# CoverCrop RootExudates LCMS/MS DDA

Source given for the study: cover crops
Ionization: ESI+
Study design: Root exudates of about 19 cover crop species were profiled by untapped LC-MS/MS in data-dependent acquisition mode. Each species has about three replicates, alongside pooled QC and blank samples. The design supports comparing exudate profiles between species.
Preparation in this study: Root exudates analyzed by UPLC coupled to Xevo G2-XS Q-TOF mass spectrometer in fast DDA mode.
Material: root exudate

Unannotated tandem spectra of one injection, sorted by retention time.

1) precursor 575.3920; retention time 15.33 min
98.995,23;
107.966,8;
123.124,9;
133.090,9;
248.127,6;
249.168,8;
343.056,6;
363.294,8;
492.955,23;
575.397,100

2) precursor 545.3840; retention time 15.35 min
186.918,81;
265.002,92;
265.017,100;
340.197,69;
361.104,73;
397.266,92;
405.340,77;
497.364,69;
501.343,73

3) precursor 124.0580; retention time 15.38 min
66.033,10;
83.063,100;
84.044,12;
97.073,31;
107.051,25;
107.055,11;
107.064,25

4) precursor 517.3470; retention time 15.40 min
147.066,53;
315.108,45;
340.966,38;
416.184,42;
498.099,58;
517.343,100

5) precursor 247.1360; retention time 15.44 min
67.047,4;
73.023,2;
107.057,14;
107.064,5;
124.087,100;
136.116,2;
148.086,17;
165.123,3;
169.103,2;
173.055,3;
173.105,2;
201.054,5

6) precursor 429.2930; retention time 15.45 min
158.970,27;
176.964,34;
195.031,43;
272.976,29;
311.291,29;
313.087,100;
355.186,37

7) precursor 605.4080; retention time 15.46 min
233.080,6;
233.095,9;
239.148,6;
261.108,7;
293.131,6;
438.247,6;
452.167,5;
495.260,5;
561.164,6;
605.412,100

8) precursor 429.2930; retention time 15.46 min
87.047,100;
119.077,49;
155.031,58;
201.088,40;
227.058,42;
311.130,51;
311.296,44;
388.181,40;
411.296,40

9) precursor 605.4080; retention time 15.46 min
215.059,46;
226.161,100;
313.176,51;
316.947,49;
319.151,51;
335.006,51;
389.091,49;
405.983,67;
437.088,77;
437.216,72

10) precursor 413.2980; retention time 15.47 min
97.059,32;
149.057,37;
205.083,35;
209.084,37;
242.940,32;
245.082,29;
266.993,52;
311.072,52;
369.177,92;
395.248,35;
413.292,100

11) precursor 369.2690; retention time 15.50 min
108.054,31;
145.023,34;
152.076,21;
189.130,19;
193.082,25;
210.128,100;
234.158,35;
243.116,39;
243.170,36;
247.130,37;
283.130,19;
301.117,31;
327.997,19;
328.968,20

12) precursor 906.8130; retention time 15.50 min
147.064,13;
221.083,20;
222.085,17;
266.997,18;
281.057,12;
295.113,14;
355.064,90;
355.081,80;
356.065,67;
357.044,29;
357.075,68;
400.980,13;
415.030,13;
429.085,100;
429.100,64;
430.103,33;
430.875,14;
431.092,18;
431.107,14;
491.057,15;
491.736,16;
504.104,13;
505.104,14;
590.816,14;
693.988,13;
792.976,19;
823.305,16;
889.601,14

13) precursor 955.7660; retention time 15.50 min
117.092,4;
277.179,4;
281.189,7;
359.948,8;
396.905,6;
474.999,4;
493.213,5;
798.784,7;
802.017,6;
873.925,8;
913.640,13;
955.759,100

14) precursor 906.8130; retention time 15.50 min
147.064,12;
221.083,11;
221.092,24;
267.015,33;
281.058,61;
282.050,14;
297.099,13;
355.068,60;
355.092,17;
356.071,41;
357.082,11;
400.986,11;
429.095,33;
430.080,34;
430.100,14;
431.089,32;
431.110,22;
433.026,12;
467.976,16;
480.914,12;
505.102,13;
577.128,12;
606.543,13;
625.121,11;
783.315,14;
878.588,13;
890.280,14;
906.814,100

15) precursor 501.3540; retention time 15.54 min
255.118,32;
277.151,32;
277.165,86;
291.028,79;
295.174,100;
376.097,32;
491.881,38

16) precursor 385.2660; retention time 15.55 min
97.109,56;
133.059,30;
165.063,61;
177.036,62;
209.167,51;
215.058,41;
217.104,36;
231.072,59;
303.082,30;
345.234,29;
351.785,42;
385.270,100

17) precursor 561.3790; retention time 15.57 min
120.989,51;
195.131,57;
515.445,100;
527.361,57

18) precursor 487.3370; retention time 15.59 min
107.088,100;
256.260,96;
404.969,79;
469.274,79

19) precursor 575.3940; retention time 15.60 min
282.973,100;
301.112,83;
305.132,83;
320.169,100;
333.145,83;
378.932,79;
416.082,75;
439.183,75;
519.009,100

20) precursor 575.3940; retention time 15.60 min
150.965,41;
172.922,41;
175.042,93;
281.063,66;
507.674,100

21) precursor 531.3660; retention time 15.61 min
216.116,69;
216.145,62;
233.018,62;
259.089,66;
379.157,69;
443.281,62;
448.978,79;
475.321,66;
502.327,100;
503.309,90

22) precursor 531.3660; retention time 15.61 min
175.034,50;
203.063,67;
265.183,72;
384.112,50;
409.266,50;
478.749,100

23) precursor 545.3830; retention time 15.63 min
146.993,84;
183.095,100;
205.086,84;
266.979,88;
335.202,56;
396.961,69;
411.172,66;
425.253,75;
436.959,56;
486.324,69;
511.297,78;
528.318,72

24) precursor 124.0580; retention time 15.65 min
66.035,18;
66.039,17;
78.040,18;
83.061,100;
94.067,10;
108.063,10;
109.077,11

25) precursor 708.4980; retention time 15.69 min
377.202,4;
404.131,10;
438.980,4;
495.275,6;
539.353,3;
551.330,20;
552.329,11;
607.369,8;
607.395,36;
607.413,12;
609.401,3;
626.880,4;
641.071,6;
646.002,9;
663.464,100;
664.458,36;
708.493,13

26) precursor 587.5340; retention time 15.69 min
118.971,64;
216.919,68;
290.096,89;
380.357,64;
570.397,100

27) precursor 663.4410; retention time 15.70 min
138.043,25;
265.142,14;
283.181,18;
381.196,14;
434.842,19;
439.199,17;
486.188,20;
495.263,31;
495.281,20;
551.320,100;
552.331,18;
607.389,44;
608.401,82;
663.449,80

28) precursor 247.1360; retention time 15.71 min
83.064,2;
105.077,3;
107.064,6;
118.062,2;
124.087,100;
125.084,2;
125.093,5;
141.010,2;
147.093,2;
148.087,16;
148.098,4;
148.113,2;
165.114,3;
170.096,2;
207.038,2;
230.130,2

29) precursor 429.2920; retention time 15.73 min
107.974,65;
188.066,49;
191.031,65;
194.156,89;
213.118,100;
235.101,86;
241.082,51;
330.151,86;
389.010,57;
421.083,68;
422.485,49

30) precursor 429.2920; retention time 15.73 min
87.051,85;
126.976,38;
158.031,58;
177.093,34;
199.140,40;
203.072,100;
226.953,45;
259.099,72;
281.068,34;
331.963,36;
358.215,40;
389.858,89

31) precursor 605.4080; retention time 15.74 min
335.152,100;
359.229,89;
438.232,67;
495.261,50;
539.337,50;
587.589,61

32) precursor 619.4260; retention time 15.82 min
310.153,100;
341.209,53;
398.079,53;
421.071,53

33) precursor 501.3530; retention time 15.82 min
175.063,40;
226.101,37;
248.095,48;
249.013,100;
251.087,42;
274.018,40;
277.168,58;
309.152,62;
327.978,52;
344.826,58;
473.184,42;
491.832,48

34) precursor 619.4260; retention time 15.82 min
125.132,66;
195.123,100;
229.045,71;
293.181,44;
365.072,44;
392.176,46

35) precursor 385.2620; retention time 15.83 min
123.041,40;
138.063,38;
147.119,62;
168.984,69;
209.164,63;
225.156,54;
286.109,50;
299.156,40;
302.968,58;
326.171,35;
339.194,100;
345.010,42;
345.166,35;
385.260,35

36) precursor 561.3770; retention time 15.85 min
72.082,15;
231.066,21;
252.962,17;
273.143,23;
291.169,13;
351.203,12;
357.165,13;
428.239,13;
477.146,18;
497.244,17;
534.248,20;
543.336,12;
561.377,100

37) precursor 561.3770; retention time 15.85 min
117.031,60;
205.160,45;
296.968,100;
320.120,77;
346.161,48;
362.316,65;
433.507,50

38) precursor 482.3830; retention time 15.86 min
89.059,11;
137.057,6;
177.112,5;
213.058,6;
239.146,6;
253.944,5;
259.088,6;
315.159,6;
319.176,5;
320.170,7;
364.249,5;
421.113,10;
441.299,100;
442.303,43;
443.088,5

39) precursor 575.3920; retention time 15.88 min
195.117,8;
203.069,13;
256.997,8;
418.940,8;
435.199,13;
449.430,8;
557.437,8;
575.398,100

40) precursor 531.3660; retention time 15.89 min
123.113,42;
175.038,42;
202.054,44;
233.918,47;
249.155,76;
278.942,69;
283.212,100;
317.201,47;
335.239,40;
377.051,53;
450.949,40;
463.223,53;
481.374,47

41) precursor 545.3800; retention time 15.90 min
64.975,60;
117.956,93;
141.924,63;
188.044,67;
201.115,100;
231.102,77;
343.229,63;
431.288,70;
463.923,100;
463.954,60

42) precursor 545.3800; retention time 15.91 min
261.058,11;
263.194,9;
291.066,9;
293.095,10;
317.159,9;
353.039,21;
368.663,9;
373.785,10;
472.300,11;
523.332,12;
528.392,10;
545.379,100

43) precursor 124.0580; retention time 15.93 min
83.057,100;
83.063,87;
107.058,73;
107.066,89;
108.065,30

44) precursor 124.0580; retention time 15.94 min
66.035,13;
68.049,17;
83.060,100;
92.051,16;
106.074,35;
107.058,14;
108.058,10

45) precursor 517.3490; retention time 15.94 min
145.105,9;
170.964,8;
297.026,8;
307.198,12;
307.855,9;
317.085,9;
417.134,8;
436.987,21;
476.460,9;
517.354,100

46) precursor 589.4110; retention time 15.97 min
170.966,46;
192.934,36;
264.922,36;
268.957,42;
277.185,50;
293.185,81;
446.138,40;
454.162,48;
516.275,36;
589.403,100

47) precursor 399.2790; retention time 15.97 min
89.058,37;
123.044,52;
193.110,42;
207.086,37;
217.104,79;
399.279,100

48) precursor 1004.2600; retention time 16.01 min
498.505,6;
657.254,8;
738.828,5;
830.091,6;
882.393,5;
900.894,5;
1004.255,100

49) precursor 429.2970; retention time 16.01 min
146.014,59;
192.111,62;
265.181,91;
276.100,100;
287.092,75;
345.145,97

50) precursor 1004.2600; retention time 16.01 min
386.077,2;
432.102,2;
638.258,2;
686.039,4;
743.704,3;
814.101,5;
835.166,3;
958.909,2;
963.678,3;
985.911,2;
1004.248,100

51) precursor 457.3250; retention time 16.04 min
131.047,60;
161.014,70;
165.036,60;
165.046,67;
187.115,63;
188.069,70;
201.217,60;
203.034,80;
225.119,63;
257.981,93;
295.179,60;
305.175,60;
325.323,83;
338.237,67;
365.828,100;
393.279,90;
417.178,60;
430.788,60
